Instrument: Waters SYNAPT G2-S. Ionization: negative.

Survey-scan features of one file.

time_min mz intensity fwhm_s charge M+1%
6.69 536.253 3.3e2 6 - -
6.71 417.213 3.8e3 4 - -
6.71 197.155 3.7e3 3 - -
6.71 212.129 3.7e3 3 - -
6.71 222.113 2.8e3 4 - -
6.71 238.109 2.1e3 3 - -
6.71 305.161 2.0e3 4 - -
6.71 242.177 1.7e3 3 - -
6.71 407.175 6.3e2 5 - -
6.71 509.240 6.2e2 7 - -
6.71 241.144 4.2e2 28 - -
6.71 339.182 2.3e2 12 - -
6.72 429.213 2.6e3 4 1 28
6.72 265.144 1.9e3 4 - -
6.72 892.826 1.8e3 3 - -
6.72 346.170 8.9e2 7 - -
6.72 217.018 6.8e2 12 - -
6.72 301.039 3.4e2 6 - -
6.72 349.764 3.0e2 6 - -
6.74 294.172 1.0e3 5 - -
6.74 248.129 8.5e2 4 - -
6.74 183.139 8.4e2 8 - -
6.74 319.123 4.3e2 12 - -
6.74 311.146 3.6e2 8 - -
6.74 333.156 3.3e2 4 - -
6.74 385.223 2.4e2 10 - -
6.74 403.196 2.3e2 8 - -
6.76 370.984 3.3e3 9 1 13
6.76 402.221 1.4e3 5 - -
6.76 425.183 1.4e3 5 - -
6.76 421.245 8.7e2 9 - -
6.76 268.037 6.5e2 10 - -
6.76 288.091 6.3e2 8 - -
6.76 539.252 4.7e2 9 - -
6.76 438.972 4.5e2 15 - -
6.76 257.139 4.3e2 5 - -
6.78 403.234 4.8e3 5 1 19
6.78 268.155 3.5e3 5 - -
6.78 621.327 1.7e3 5 - -
6.78 345.157 1.5e3 6 - -
6.78 495.224 1.4e3 6 - -
6.78 386.958 9.4e2 9 - -
6.78 903.350 9.2e2 7 - -
6.78 385.148 7.5e2 5 - -
6.78 243.033 7.0e2 11 - -
6.78 391.286 4.8e2 4 - -
6.78 296.151 4.7e2 7 - -
6.78 362.147 4.6e2 6 - -
6.78 412.206 4.2e2 20 - -
6.78 1034.213 2.4e2 21 - -
6.80 429.177 3.9e3 6 - -
6.80 599.344 3.8e3 4 - -
6.80 212.129 3.1e3 5 - -
6.80 393.028 1.6e3 8 - -
6.80 381.191 1.2e3 21 1 26
6.80 409.187 9.1e2 5 - -
6.80 509.276 6.5e2 8 - -
6.80 247.009 3.6e2 7 - -
6.80 383.045 3.6e2 7 - -
6.80 165.128 3.6e2 8 - -
6.82 288.127 1.8e3 12 1 18
6.82 397.222 1.2e3 3 - -
6.82 404.175 9.0e2 6 - -
6.82 215.128 7.4e2 7 - -
6.82 257.081 6.8e2 8 - -
6.82 362.070 6.0e2 8 - -
6.82 361.156 4.3e2 8 - -
6.82 345.170 3.9e2 7 - -
6.82 323.186 3.8e2 24 - -
6.82 383.169 3.3e2 6 - -
6.82 337.039 3.1e2 10 - -
6.82 497.204 2.5e2 6 - -
6.82 371.245 2.4e2 16 - -
6.82 323.147 2.3e2 5 - -
6.84 341.160 4.2e3 4 - -
6.84 330.138 1.6e3 4 - -
6.84 454.155 1.5e3 4 - -
6.84 281.139 1.4e3 19 - -
6.84 162.022 1.3e3 4 - -
6.84 285.040 1.2e3 14 - -
6.84 361.148 5.2e2 8 - -
6.84 495.260 4.7e2 10 - -
6.84 351.106 3.2e2 11 - -
6.84 1033.207 3.1e2 22 - -
6.84 953.439 2.7e2 26 - -
6.86 229.144 3.5e3 4 - -
6.86 353.034 2.9e3 13 1 16
6.86 269.176 1.1e3 4 - -
6.86 429.215 7.4e2 7 - -
6.86 439.197 7.0e2 7 - -
6.86 211.135 5.5e2 13 - -
6.86 347.164 4.1e2 6 - -
6.86 499.175 4.1e2 10 - -
6.86 312.181 3.3e2 7 - -
6.86 555.113 2.6e2 9 - -
6.86 467.193 2.3e2 6 - -
6.87 364.997 3.3e3 12 1 26
6.87 541.265 1.7e3 4 - -
6.87 294.110 1.5e3 3 - -
6.87 429.248 1.4e3 10 - -
